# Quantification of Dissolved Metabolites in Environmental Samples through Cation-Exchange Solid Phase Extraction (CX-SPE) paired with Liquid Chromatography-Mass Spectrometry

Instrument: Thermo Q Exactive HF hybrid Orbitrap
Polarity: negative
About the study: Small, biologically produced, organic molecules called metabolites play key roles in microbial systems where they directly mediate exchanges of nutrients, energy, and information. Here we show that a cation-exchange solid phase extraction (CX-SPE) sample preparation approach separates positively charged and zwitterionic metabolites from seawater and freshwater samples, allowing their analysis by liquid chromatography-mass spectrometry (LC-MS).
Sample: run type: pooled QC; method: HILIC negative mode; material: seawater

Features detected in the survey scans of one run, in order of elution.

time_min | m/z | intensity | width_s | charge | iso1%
3.04 | 65.997 | 2.9e5 | 7 | - | -
3.04 | 138.030 | 8.8e4 | 10 | - | -
3.04 | 94.040 | 6.9e4 | 12 | - | -
3.04 | 147.031 | 4.8e4 | 42 | - | -
3.04 | 149.083 | 4.2e4 | 18 | - | -
3.04 | 124.001 | 3.9e4 | 40 | - | -
3.05 | 131.036 | 3.3e5 | 5 | - | -
3.05 | 110.035 | 3.2e5 | 6 | - | -
3.05 | 148.051 | 3.1e5 | 7 | - | -
3.05 | 124.051 | 3.0e5 | 7 | - | -
3.05 | 95.024 | 3.0e5 | 22 | - | -
3.05 | 147.067 | 2.7e5 | 6 | - | -
3.05 | 159.067 | 2.7e5 | 6 | - | -
3.05 | 122.035 | 2.6e5 | 5 | - | -
3.05 | 138.067 | 2.4e5 | 7 | - | -
3.05 | 186.078 | 2.3e5 | 6 | - | -
3.05 | 177.078 | 2.2e5 | 6 | - | -
3.05 | 108.056 | 2.1e5 | 7 | - | -
3.05 | 69.008 | 1.8e5 | 6 | - | -
3.05 | 108.019 | 1.6e5 | 5 | - | -
3.05 | 162.067 | 1.6e5 | 7 | - | -
3.05 | 93.008 | 1.6e5 | 7 | - | -
3.05 | 67.029 | 1.5e5 | 7 | - | -
3.05 | 134.072 | 1.5e5 | 6 | - | -
3.05 | 149.046 | 1.5e5 | 6 | - | -
3.05 | 123.067 | 1.4e5 | 6 | - | -
3.05 | 161.083 | 1.2e5 | 8 | - | -
3.05 | 165.078 | 1.1e5 | 17 | - | -
3.05 | 200.094 | 1.1e5 | 8 | - | -
3.05 | 160.062 | 9.3e4 | 4 | - | -
3.05 | 202.073 | 9.0e4 | 8 | - | -
3.05 | 104.024 | 8.3e4 | 10 | - | -
3.05 | 84.019 | 7.7e4 | 6 | - | -
3.05 | 107.037 | 7.3e4 | 4 | - | -
3.05 | 84.044 | 7.1e4 | 7 | - | -
3.05 | 176.083 | 6.5e4 | 35 | - | -
3.05 | 122.071 | 5.6e4 | 33 | - | -
3.05 | 61.027 | 5.4e4 | 8 | - | -
3.05 | 262.914 | 5.2e4 | 9 | - | -
3.05 | 151.051 | 4.8e4 | 8 | - | -
3.05 | 96.044 | 4.6e4 | 4 | - | -
3.05 | 201.089 | 4.3e4 | 7 | - | -
3.05 | 243.100 | 4.0e4 | 9 | - | -
3.05 | 134.894 | 3.9e4 | 97 | - | -
3.07 | 215.002 | 1.1e5 | 13 | - | -
3.07 | 200.058 | 6.0e4 | 34 | - | -
3.08 | 260.916 | 5.5e4 | 9 | - | -
3.08 | 94.997 | 4.5e4 | 27 | - | -
3.10 | 121.971 | 1.3e5 | 8 | - | -
3.10 | 260.130 | 4.4e4 | 15 | - | -
3.11 | 128.054 | 1.0e5 | 15 | - | -
3.11 | 130.057 | 6.7e4 | 11 | - | -
3.11 | 277.060 | 5.6e4 | 12 | - | -
3.11 | 198.041 | 4.7e4 | 12 | - | -
3.11 | 127.076 | 4.3e4 | 23 | - | -
3.16 | 122.035 | 2.1e5 | 11 | - | -
3.16 | 169.053 | 7.1e4 | 31 | - | -
3.16 | 88.003 | 6.7e4 | 17 | - | -
3.16 | 139.051 | 6.1e4 | 20 | - | -
3.16 | 120.979 | 5.3e4 | 10 | - | -
3.18 | 229.145 | 4.1e4 | 11 | - | -
3.18 | 243.993 | 3.8e4 | 7 | - | -
3.19 | 61.027 | 6.2e4 | 17 | - | -
3.19 | 182.997 | 4.2e4 | 12 | - | -
3.19 | 145.086 | 3.9e4 | 49 | - | -
3.22 | 164.986 | 2.3e5 | 13 | - | -
3.22 | 229.018 | 9.6e4 | 24 | - | -
3.22 | 126.952 | 9.4e4 | 7 | - | -
3.22 | 156.056 | 9.2e4 | 11 | - | -
3.22 | 115.029 | 7.6e4 | 10 | - | -
3.22 | 82.960 | 7.2e4 | 8 | - | -
3.22 | 93.019 | 5.6e4 | 8 | - | -
3.22 | 218.105 | 4.7e4 | 6 | - | -
3.24 | 214.082 | 2.0e5 | 12 | - | -
3.24 | 213.023 | 1.4e5 | 18 | - | -
3.24 | 212.019 | 7.7e4 | 33 | - | -
3.24 | 94.962 | 4.5e4 | 47 | - | -
3.24 | 251.105 | 3.9e4 | 10 | - | -
3.24 | 228.932 | 3.9e4 | 22 | - | -
3.25 | 167.053 | 1.1e5 | 32 | - | -
3.25 | 227.581 | 4.6e4 | 22 | - | -
3.27 | 128.009 | 9.9e4 | 8 | - | -
3.29 | 129.055 | 1.3e5 | 31 | - | -
3.29 | 255.100 | 5.8e4 | 7 | - | -
3.29 | 257.240 | 5.0e4 | 19 | - | -
3.29 | 148.070 | 4.6e4 | 23 | - | -
3.29 | 170.101 | 4.6e4 | 32 | - | -
3.29 | 68.024 | 4.5e4 | 11 | - | -
3.29 | 240.089 | 4.4e4 | 18 | - | -
3.29 | 214.110 | 4.4e4 | 10 | - | -
3.29 | 243.088 | 4.0e4 | 22 | - | -
3.30 | 144.066 | 1.7e5 | 15 | - | -
3.30 | 135.987 | 4.5e4 | 13 | - | -
3.32 | 194.906 | 7.1e4 | 102 | - | -
3.32 | 136.040 | 5.5e4 | 15 | - | -
3.32 | 91.039 | 4.3e4 | 67 | - | -
3.32 | 170.082 | 4.1e4 | 51 | - | -
3.33 | 226.018 | 4.5e4 | 36 | - | -
3.33 | 136.942 | 4.5e4 | 63 | - | -
3.33 | 109.941 | 4.4e4 | 32 | - | -
3.36 | 134.009 | 4.0e4 | 14 | - | -
3.38 | 186.113 | 4.5e4 | 17 | - | -
3.40 | 69.008 | 2.0e5 | 8 | - | -
3.40 | 93.045 | 1.4e5 | 42 | - | -
3.40 | 104.024 | 1.1e5 | 39 | - | -
3.40 | 109.051 | 9.9e4 | 5 | - | -
3.40 | 187.073 | 5.5e4 | 15 | - | -
3.40 | 80.916 | 4.4e4 | 72 | - | -
3.40 | 197.083 | 4.0e4 | 31 | - | -
3.41 | 212.133 | 5.9e4 | 90 | - | -
3.41 | 233.155 | 5.0e4 | 27 | - | -
3.43 | 137.035 | 2.3e5 | 41 | - | -
3.43 | 211.279 | 5.1e4 | 76 | - | -
3.43 | 94.997 | 4.4e4 | 31 | - | -
3.43 | 227.579 | 4.3e4 | 8 | - | -
3.44 | 90.009 | 3.1e5 | 7 | - | -
3.44 | 144.056 | 2.5e5 | 22 | - | -
3.44 | 93.008 | 2.2e5 | 15 | - | -
3.44 | 89.013 | 1.7e5 | 8 | - | -
3.44 | 94.029 | 1.6e5 | 55 | - | -
3.44 | 140.968 | 1.5e5 | 10 | - | -
3.44 | 119.024 | 1.1e5 | 9 | - | -
3.44 | 158.072 | 1.1e5 | 19 | - | -
3.44 | 158.047 | 9.6e4 | 9 | - | -
3.44 | 174.067 | 7.4e4 | 18 | - | -
3.44 | 201.998 | 5.5e4 | 16 | - | -
3.44 | 178.073 | 4.9e4 | 17 | - | -
3.44 | 189.089 | 4.8e4 | 11 | - | -
3.44 | 229.085 | 4.7e4 | 21 | - | -
3.44 | 215.069 | 4.4e4 | 7 | - | -
3.44 | 78.918 | 4.4e4 | 55 | - | -
3.44 | 252.101 | 3.8e4 | 7 | - | -
3.46 | 110.035 | 3.3e5 | 24 | - | -
3.46 | 159.067 | 3.3e5 | 42 | - | -
3.46 | 177.078 | 2.5e5 | 23 | - | -
3.46 | 168.030 | 2.3e5 | 10 | - | -
3.46 | 173.083 | 1.8e5 | 42 | - | -
3.46 | 162.078 | 1.7e5 | 24 | - | -
3.46 | 161.083 | 1.5e5 | 22 | - | -
3.46 | 216.089 | 1.4e5 | 12 | - | -
3.46 | 225.090 | 1.4e5 | 7 | - | -
3.46 | 190.073 | 1.3e5 | 22 | - | -
3.46 | 119.061 | 1.2e5 | 23 | - | -
3.46 | 133.040 | 1.1e5 | 23 | - | -
3.46 | 156.056 | 1.0e5 | 21 | - | -
3.46 | 61.010 | 5.3e4 | 34 | - | -
3.46 | 112.040 | 5.1e4 | 42 | - | -
3.47 | 76.987 | 1.0e5 | 16 | - | -
3.47 | 61.017 | 9.2e4 | 8 | - | -
3.47 | 160.991 | 9.0e4 | 12 | - | -
3.47 | 164.082 | 8.6e4 | 18 | - | -
3.47 | 211.074 | 6.3e4 | 27 | - | -
3.47 | 117.020 | 5.6e4 | 10 | - | -
3.47 | 241.085 | 5.1e4 | 13 | - | -
3.47 | 223.074 | 4.7e4 | 16 | - | -
3.47 | 166.015 | 4.5e4 | 28 | - | -
3.49 | 138.019 | 2.1e5 | 23 | - | -
3.49 | 185.082 | 1.3e5 | 32 | - | -
3.49 | 88.039 | 6.8e4 | 19 | - | -
3.49 | 215.010 | 5.4e4 | 47 | - | -
3.49 | 184.991 | 4.1e4 | 10 | - | -
3.51 | 146.055 | 5.1e4 | 47 | - | -
3.51 | 83.043 | 4.2e4 | 18 | - | -
3.52 | 111.055 | 2.4e5 | 43 | - | -
3.52 | 181.992 | 1.0e5 | 16 | - | -
3.52 | 150.030 | 5.0e4 | 55 | - | -
3.52 | 205.051 | 4.0e4 | 30 | - | -
3.54 | 145.040 | 7.7e4 | 24 | - | -
3.54 | 61.004 | 7.3e4 | 11 | - | -
3.54 | 177.981 | 5.0e4 | 9 | - | -
3.55 | 128.941 | 1.2e5 | 9 | - | -
3.55 | 183.992 | 6.5e4 | 13 | - | -
3.55 | 162.960 | 6.1e4 | 92 | - | -
3.57 | 115.039 | 2.7e5 | 55 | - | -
3.57 | 127.039 | 1.1e5 | 19 | - | -
3.58 | 163.007 | 4.5e4 | 14 | - | -
3.58 | 83.049 | 4.3e4 | 41 | - | -
3.58 | 228.205 | 4.2e4 | 25 | - | -
3.58 | 126.030 | 4.2e4 | 25 | - | -
3.60 | 142.014 | 7.9e4 | 11 | - | -
3.62 | 131.071 | 2.5e5 | 23 | - | -
3.62 | 97.003 | 3.9e4 | 28 | - | -
3.63 | 122.035 | 2.7e5 | 14 | - | -
3.63 | 141.074 | 7.8e4 | 14 | - | -
3.63 | 140.046 | 5.5e4 | 47 | - | -
3.63 | 170.046 | 3.9e4 | 24 | - | -
3.65 | 258.922 | 7.5e4 | 54 | - | -
3.65 | 87.019 | 6.6e4 | 25 | - | -
3.65 | 212.131 | 5.8e4 | 9 | - | -
3.66 | 61.027 | 5.7e4 | 21 | - | -
3.68 | 227.575 | 4.5e4 | 17 | - | -
3.69 | 221.082 | 5.9e4 | 8 | - | -
3.69 | 138.030 | 5.5e4 | 41 | - | -
3.69 | 96.969 | 4.1e4 | 63 | - | -
3.69 | 150.086 | 4.0e4 | 9 | - | -
3.71 | 127.076 | 8.6e4 | 5 | - | -
3.71 | 230.013 | 7.2e4 | 13 | - | -
3.71 | 154.014 | 6.3e4 | 9 | - | -
3.71 | 246.008 | 4.3e4 | 9 | - | -
3.71 | 162.030 | 4.1e4 | 35 | - | -
